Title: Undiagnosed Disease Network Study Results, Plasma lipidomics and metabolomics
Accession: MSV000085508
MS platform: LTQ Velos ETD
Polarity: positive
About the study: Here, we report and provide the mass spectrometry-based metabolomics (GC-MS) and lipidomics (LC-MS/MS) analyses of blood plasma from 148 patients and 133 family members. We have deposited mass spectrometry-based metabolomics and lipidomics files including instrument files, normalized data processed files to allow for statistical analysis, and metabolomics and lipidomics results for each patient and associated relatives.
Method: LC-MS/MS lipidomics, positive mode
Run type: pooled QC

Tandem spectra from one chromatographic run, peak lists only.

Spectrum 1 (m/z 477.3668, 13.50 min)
**MEDIUM [5-30%]** 154.0963; 176.8582; 195.1977; 253.1774; 338.2269; 340.7633; 373.7769; 399.3779; 417.1636; 423.1631; 469.5642
**LARGE [>30%]** 337.2346; 459.5457; 460.3120

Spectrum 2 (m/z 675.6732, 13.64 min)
**SMALL [<5%]** 303.3029; 321.3138
**MEDIUM [5-30%]** 185.0766; 186.0774; 338.3408
**LARGE [>30%]** 184.0729

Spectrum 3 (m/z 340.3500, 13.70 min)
**SMALL [<5%]** 97.0748; 150.0643; 200.1754; 213.1441; 227.1899; 242.1857; 256.2064; 270.2714; 284.2240; 303.2722
**MEDIUM [5-30%]** 304.2986; 322.2810
**LARGE [>30%]** 305.2533; 323.2657

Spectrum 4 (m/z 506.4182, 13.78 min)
**SMALL [<5%]** 250.1765; 268.2822; 275.1200; 356.9944; 417.3813; 420.8912; 445.9967; 447.0898; 478.1635; 497.3478
**MEDIUM [5-30%]** 488.4958; 489.3949; 506.4193
**LARGE [>30%]** 419.2007

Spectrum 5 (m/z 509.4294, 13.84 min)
**SMALL [<5%]** 123.1439; 155.1865; 451.2998; 479.4500; 491.5135
**MEDIUM [5-30%]** 357.3422; 478.4427
**LARGE [>30%]** 154.0957; 356.2991

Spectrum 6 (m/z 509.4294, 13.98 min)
**SMALL [<5%]** 123.0671; 338.2648; 357.2230; 449.2579; 479.4288; 491.0640
**LARGE [>30%]** 154.0373; 356.2008; 478.3585

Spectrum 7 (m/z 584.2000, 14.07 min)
**SMALL [<5%]** 312.0984
**MEDIUM [5-30%]** 311.0975; 313.0954
**LARGE [>30%]** 237.0790; 238.0796; 239.0755

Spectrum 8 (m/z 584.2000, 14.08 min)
**SMALL [<5%]** 311.0374; 313.0310; 533.4160
**MEDIUM [5-30%]** 237.0245; 238.0355; 239.0033; 373.0377
**LARGE [>30%]** 534.9962

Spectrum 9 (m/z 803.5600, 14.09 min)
**SMALL [<5%]** 204.1067; 561.0572; 729.3717; 784.7459
**MEDIUM [5-30%]** 203.0358; 221.1631; 730.3792
**LARGE [>30%]** 219.0544; 220.0859; 786.1866

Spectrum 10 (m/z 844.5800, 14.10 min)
**LARGE [>30%]** 367.4321; 541.4999; 626.2445; 627.0224; 698.7657; 718.4924; 721.8817; 724.4348; 726.2603; 760.2599; 762.4017; 785.4564; 786.1949; 826.5254

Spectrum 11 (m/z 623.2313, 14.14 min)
**MEDIUM [5-30%]** 145.0883; 173.1268; 211.1697; 239.1777; 533.4969; 538.1902; 563.0134; 565.9299; 580.8943; 604.5544; 606.3924
**LARGE [>30%]** 313.3368; 337.2374; 605.5006

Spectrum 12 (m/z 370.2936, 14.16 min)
**SMALL [<5%]** 147.1725; 189.0463; 243.2453; 310.6620
**MEDIUM [5-30%]** 81.0754; 95.0658; 98.1018; 151.9256; 199.0849; 217.1699; 241.1308; 339.2025
**LARGE [>30%]** 123.0791; 154.0731

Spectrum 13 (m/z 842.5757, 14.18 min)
**MEDIUM [5-30%]** 781.9617; 784.7142; 814.3242
**LARGE [>30%]** 504.3508; 697.1319; 713.3852; 716.3670; 724.5739; 725.7981; 726.4400; 757.3307; 760.0301; 783.0616; 824.4521

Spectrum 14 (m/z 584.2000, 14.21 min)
**SMALL [<5%]** 312.0985
**MEDIUM [5-30%]** 311.0972; 313.0955
**LARGE [>30%]** 237.0791; 238.0796; 239.0755

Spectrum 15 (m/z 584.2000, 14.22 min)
**SMALL [<5%]** 312.9700; 372.9857
**MEDIUM [5-30%]** 236.9736; 237.9734; 238.9940
**LARGE [>30%]** 534.9727

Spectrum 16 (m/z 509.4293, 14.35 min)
**SMALL [<5%]** 123.1184; 491.3976; 492.4669
**MEDIUM [5-30%]** 154.0768; 357.2715
**LARGE [>30%]** 356.3046; 478.3760

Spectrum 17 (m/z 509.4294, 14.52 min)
**SMALL [<5%]** 123.0804; 448.8765; 479.3138; 491.4789
**MEDIUM [5-30%]** 154.0489; 357.2349; 478.2754
**LARGE [>30%]** 356.2083

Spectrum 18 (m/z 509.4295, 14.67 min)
**SMALL [<5%]** 123.0744; 227.1969; 449.3206; 491.4614
**MEDIUM [5-30%]** 357.3690; 478.3579
**LARGE [>30%]** 154.1233; 356.2001

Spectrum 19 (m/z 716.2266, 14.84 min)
**MEDIUM [5-30%]** 147.0655; 149.0446; 207.0319; 223.0634; 225.0426; 266.9986; 285.0092; 299.0610; 359.0278; 429.0881
**LARGE [>30%]** 237.0791; 281.0507; 341.0172; 355.0691

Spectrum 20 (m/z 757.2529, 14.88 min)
**MEDIUM [5-30%]** 521.2582; 658.5220; 672.2333; 695.5822; 699.4665
**LARGE [>30%]** 276.8401; 429.0541; 567.4261; 573.3440; 697.4068; 698.2114; 729.6861; 738.8806; 739.5151

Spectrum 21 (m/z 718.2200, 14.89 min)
**MEDIUM [5-30%]** 223.0636; 238.0794; 239.0755; 283.0472; 342.0175; 359.0268
**LARGE [>30%]** 237.0788; 281.0506; 285.0089; 341.0165; 343.0150; 355.0688; 356.0703; 357.0670

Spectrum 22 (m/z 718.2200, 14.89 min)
**MEDIUM [5-30%]** 355.0541; 356.9945; 370.9603; 373.0082; 445.0032; 446.0398; 652.7978; 668.0862
**LARGE [>30%]** 428.9711; 429.9725; 430.9816; 447.0018; 669.0065; 683.0696

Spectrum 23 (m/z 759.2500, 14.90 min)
**MEDIUM [5-30%]** 281.0770; 347.1562; 416.2487; 505.1891; 519.2668; 521.3159; 618.0604; 674.0906; 688.3475; 700.7079; 701.3740; 740.6142; 741.4790
**LARGE [>30%]** 184.0827

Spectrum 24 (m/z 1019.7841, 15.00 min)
**MEDIUM [5-30%]** 387.9723; 401.0241; 493.4299; 739.1705; 934.7928; 935.4871; 956.3965; 961.4678; 1002.1825
**LARGE [>30%]** 879.5215; 903.5258; 959.3163; 981.3813; 983.6788

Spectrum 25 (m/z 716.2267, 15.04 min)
**MEDIUM [5-30%]** 147.0650; 149.0442; 184.0732; 223.0640; 266.9995; 281.0504; 285.0089; 299.0584; 359.0281; 371.1006; 429.0865
**LARGE [>30%]** 237.0789; 341.0162; 355.0688

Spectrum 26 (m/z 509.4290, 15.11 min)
**SMALL [<5%]** 122.9842
**MEDIUM [5-30%]** 154.0356; 357.2012; 478.4604; 491.3971
**LARGE [>30%]** 356.2457

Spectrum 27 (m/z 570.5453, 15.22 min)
**SMALL [<5%]** 153.0035
**MEDIUM [5-30%]** 121.0387; 123.1253; 134.9240; 148.9859; 254.2579; 271.2812; 328.2439; 371.2201; 496.5141; 552.2141; 553.2715
**LARGE [>30%]** 225.0923; 272.2179

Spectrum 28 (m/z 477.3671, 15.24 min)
**MEDIUM [5-30%]** 185.2068; 310.3450; 418.7091; 420.3567; 433.0918; 447.2458; 458.3737
**LARGE [>30%]** 337.2893; 392.9191; 409.4068; 441.4309; 445.4196; 459.4887; 460.3095

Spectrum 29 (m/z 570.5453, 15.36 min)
**SMALL [<5%]** 125.0825
**MEDIUM [5-30%]** 121.0278; 122.9855; 135.0617; 137.0215; 149.0240; 151.0602; 254.2769; 271.2409; 328.3134; 496.5111; 514.4136
**LARGE [>30%]** 225.1597; 272.2809

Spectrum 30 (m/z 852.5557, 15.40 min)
**SMALL [<5%]** 264.9852
**MEDIUM [5-30%]** 610.4283
**LARGE [>30%]** 282.9094; 570.4841; 592.4269
